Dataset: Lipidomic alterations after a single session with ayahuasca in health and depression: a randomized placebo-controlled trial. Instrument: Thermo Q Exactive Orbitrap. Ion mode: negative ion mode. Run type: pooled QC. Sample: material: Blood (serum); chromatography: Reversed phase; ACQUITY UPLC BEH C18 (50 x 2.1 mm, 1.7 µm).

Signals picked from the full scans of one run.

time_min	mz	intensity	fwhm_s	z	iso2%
11.21	951.5640	2.4e5	17	-	-
11.21	271.1918	2.0e5	4	-	-
11.21	203.9827	2.0e5	10	-	-
11.23	369.1278	2.6e5	11	-	-
11.23	926.5792	2.5e5	4	-	-
11.23	477.2707	2.2e5	7	-	-
11.23	615.2704	2.2e5	6	-	-
11.23	173.9575	2.2e5	5	-	-
11.23	310.9022	2.1e5	4	-	-
11.23	178.9783	2.0e5	11	-	-
11.24	125.0432	3.0e5	62	-	-
11.25	141.0110	3.7e5	4	-	-
11.25	208.0156	3.4e5	4	-	-
11.25	101.0608	2.9e5	38	-	-
11.25	473.2790	2.6e5	9	-	-
11.25	872.5952	2.6e5	6	-	-
11.25	1114.5706	2.0e5	6	-	-
11.25	285.1710	1.9e5	6	-	-
11.25	385.2239	1.6e5	4	-	-
11.26	963.5515	4.2e5	10	1	-
11.26	202.0295	3.5e5	6	-	-
11.26	227.0926	3.3e5	15	-	-
11.26	801.5526	2.6e5	8	-	-
11.27	873.5882	3.7e5	14	-	-
11.27	224.0235	2.6e5	16	-	-
11.27	523.2569	2.5e5	6	-	-
11.27	660.5536	2.5e5	9	-	-
11.27	194.9886	2.3e5	4	-	-
11.27	144.1111	2.2e5	12	-	-
11.27	102.8509	1.7e5	7	-	-
11.29	962.5545	4.1e5	19	-	-
11.29	961.5525	3.8e5	17	-	-
11.29	1111.5698	3.8e5	6	1	-
11.29	775.6871	3.5e5	12	-	-
11.29	1075.5920	3.4e5	8	1	-
11.29	257.0521	3.0e5	35	-	-
11.29	898.6113	2.9e5	5	-	-
11.29	351.2521	2.7e5	11	-	-
11.29	183.0330	2.5e5	4	-	-
11.29	423.4212	2.4e5	4	-	-
11.29	789.6284	2.1e5	8	-	-
11.29	389.2908	2.0e5	10	-	-
11.29	501.3070	2.0e5	7	-	-
11.29	212.1293	1.7e5	7	-	-
11.30	871.5933	3.3e5	11	-	-
11.30	173.1183	2.7e5	22	-	-
11.30	306.0266	2.4e5	17	-	-
11.30	971.8326	2.1e5	12	-	-
11.31	479.4837	3.2e5	16	-	-
11.31	432.9508	2.2e5	10	-	-
11.31	419.2655	2.0e5	6	-	-
11.32	799.5536	4.1e5	21	1	-
11.32	850.6331	3.9e5	9	-	-
11.32	141.0112	3.6e5	89	-	-
11.32	470.2798	2.7e5	6	-	-
11.32	627.0185	2.5e5	30	-	-
11.32	981.6054	2.1e5	5	-	-
11.32	475.2921	2.0e5	11	-	-
11.33	859.6180	3.7e5	12	-	-
11.33	447.2712	3.6e5	13	-	-
11.33	473.2392	3.5e5	82	-	-
11.33	723.5167	3.5e5	8	-	-
11.33	238.9896	2.3e5	5	-	-
11.33	256.2001	1.8e5	7	-	-
11.35	425.3277	2.1e5	4	-	-
11.36	843.8544	3.5e5	11	1	-
11.36	302.9991	3.2e5	56	-	-
11.36	700.6175	2.8e5	12	-	-
11.36	669.2964	2.2e5	13	-	-
11.36	187.0099	2.1e5	11	-	-
11.36	198.1135	1.6e5	8	-	-
11.38	807.6214	4.1e5	12	-	-
11.38	670.5741	3.2e5	10	-	-
11.38	276.9588	3.0e5	96	-	-
11.38	485.3085	2.1e5	10	-	-
11.38	369.1919	2.1e5	4	-	-
11.38	211.0978	1.9e5	7	-	-
11.38	382.3411	1.9e5	6	-	-
11.38	651.2468	1.7e5	6	-	-
11.38	215.0100	1.6e5	7	-	-
11.39	323.2208	3.6e5	104	-	-
11.39	423.4213	2.4e5	5	-	-
11.39	749.5318	2.4e5	7	-	-
11.39	457.9991	2.4e5	40	-	-
11.39	523.2565	2.3e5	12	-	-
11.39	202.9969	2.1e5	17	-	-
11.39	394.2709	2.0e5	7	-	-
11.39	141.0616	1.9e5	13	-	-
11.41	521.5305	3.1e5	15	-	-
11.41	391.2341	2.7e5	11	-	-
11.41	287.0448	2.6e5	19	-	-
11.41	401.2545	2.3e5	9	-	-
11.41	135.0452	2.0e5	25	-	-
11.41	199.0529	1.8e5	12	-	-
11.42	141.0227	3.0e5	26	-	-
11.42	411.1792	2.9e5	9	-	-
11.42	885.9009	2.7e5	8	-	-
11.42	194.9887	2.5e5	3	-	-
11.42	301.0780	1.6e5	7	-	-
11.43	141.0124	2.9e5	6	-	-
11.43	540.3477	1.8e5	5	-	-
11.43	668.6027	1.5e5	7	-	-
11.44	422.3021	3.2e5	98	-	-
11.44	621.0014	2.8e5	69	-	-
11.44	297.1346	2.3e5	6	-	-
11.44	385.2597	2.2e5	21	-	-
11.44	318.9953	2.1e5	11	-	-
11.45	469.0294	3.2e5	85	-	-
11.45	410.1630	2.4e5	37	-	-
11.45	469.1578	2.4e5	13	-	-
11.45	301.0108	2.4e5	18	-	-
11.45	203.9828	1.6e5	8	-	-
11.47	577.5928	1.6e5	7	-	-
11.48	409.4054	2.0e5	16	-	-
11.49	141.0224	2.7e5	4	-	-
11.49	394.9765	2.1e5	9	-	-
11.49	432.9506	2.1e5	4	-	-
11.49	231.1238	2.0e5	7	-	-
11.49	381.1685	2.0e5	27	-	-
11.49	201.1497	1.5e5	5	-	-
11.50	703.7339	4.2e5	7	1	-
11.50	362.9819	3.5e5	73	-	-
11.50	321.1555	2.3e5	17	-	-
11.50	300.0807	2.2e5	6	-	-
11.50	281.1744	2.1e5	22	-	-
11.50	195.1027	2.0e5	4	-	-
11.50	523.3309	1.8e5	3	-	-
11.50	315.2541	1.8e5	7	-	-
11.51	353.2158	1.8e5	9	-	-
11.51	112.0768	1.8e5	6	-	-
11.51	203.0298	1.5e5	9	-	-
11.53	717.7488	3.9e5	7	1	-
11.53	285.0263	2.6e5	14	-	-
11.53	369.1280	2.6e5	40	-	-
11.53	487.2549	2.4e5	12	-	-
11.54	313.1296	3.6e5	119	-	-
11.54	110.9758	1.9e5	17	-	-
11.54	483.1735	1.8e5	8	-	-
11.55	143.0350	1.9e5	6	-	-
11.56	217.0143	3.6e5	6	-	-
11.56	194.9888	1.8e5	11	-	-
11.56	349.1424	1.8e5	13	-	-
11.57	847.6524	2.9e5	19	1	-
11.57	477.3249	2.4e5	27	-	-
11.57	320.1101	2.3e5	13	-	-
11.57	540.3465	2.3e5	6	-	-
11.57	341.2062	2.1e5	6	-	-
11.57	187.0613	2.0e5	7	-	-
11.57	140.9723	1.7e5	6	-	-
11.57	353.1736	1.6e5	9	-	-
11.59	311.2229	2.6e5	93	-	-
11.59	305.1759	2.4e5	14	-	-
11.59	231.0874	2.2e5	26	-	-
11.59	760.7991	2.2e5	4	-	-
11.59	277.1294	2.2e5	4	-	-
11.59	257.2398	2.1e5	9	-	-
11.59	520.9710	1.8e5	4	-	-
11.59	182.9886	1.7e5	5	-	-
11.59	111.0452	1.6e5	4	-	-
11.60	745.7806	3.2e5	6	1	-
11.60	489.1915	2.6e5	20	-	-
11.60	577.5927	2.4e5	6	-	-
11.60	287.9944	1.7e5	6	-	-
11.61	467.2053	2.5e5	14	-	-
11.61	432.9510	2.1e5	10	-	-
11.61	495.2251	2.0e5	7	-	-
11.61	241.0716	2.0e5	7	-	-
11.61	227.0537	2.0e5	19	-	-
11.61	419.1921	2.0e5	4	-	-
11.61	264.1606	1.7e5	8	-	-
11.62	643.5552	3.0e5	23	-	-
11.62	759.7957	2.9e5	8	-	-
11.62	355.1760	2.6e5	30	-	-
11.62	509.3534	2.3e5	14	-	-
11.62	536.2712	2.0e5	9	-	-
11.62	165.0669	1.9e5	10	-	-
11.62	269.1028	1.9e5	11	-	-
11.63	173.0042	3.0e5	47	-	-
11.63	483.1735	2.6e5	6	-	-
11.63	669.2961	2.6e5	9	-	-
11.63	211.0977	2.5e5	19	-	-
11.63	327.2178	2.4e5	13	-	-
11.63	209.0672	2.1e5	9	-	-
11.65	687.5718	2.6e5	17	-	-
11.65	204.0001	2.5e5	26	-	-
11.65	337.1423	2.2e5	4	-	-
11.65	501.2707	2.2e5	9	-	-
11.65	465.9867	2.0e5	18	-	-
11.65	525.2473	1.4e5	7	-	-
11.66	285.1346	4.0e5	100	-	-
11.66	313.2386	3.8e5	93	-	-
11.66	301.2022	3.4e5	94	-	-
11.66	213.0155	3.1e5	106	-	-
11.66	319.1399	2.8e5	79	-	-
11.66	495.4420	2.4e5	22	-	-
11.66	392.1565	2.2e5	4	-	-
11.66	471.2596	2.1e5	12	-	-
11.66	343.2489	1.9e5	12	-	-
11.66	325.1658	1.8e5	7	-	-
11.67	441.0182	3.0e5	17	-	-
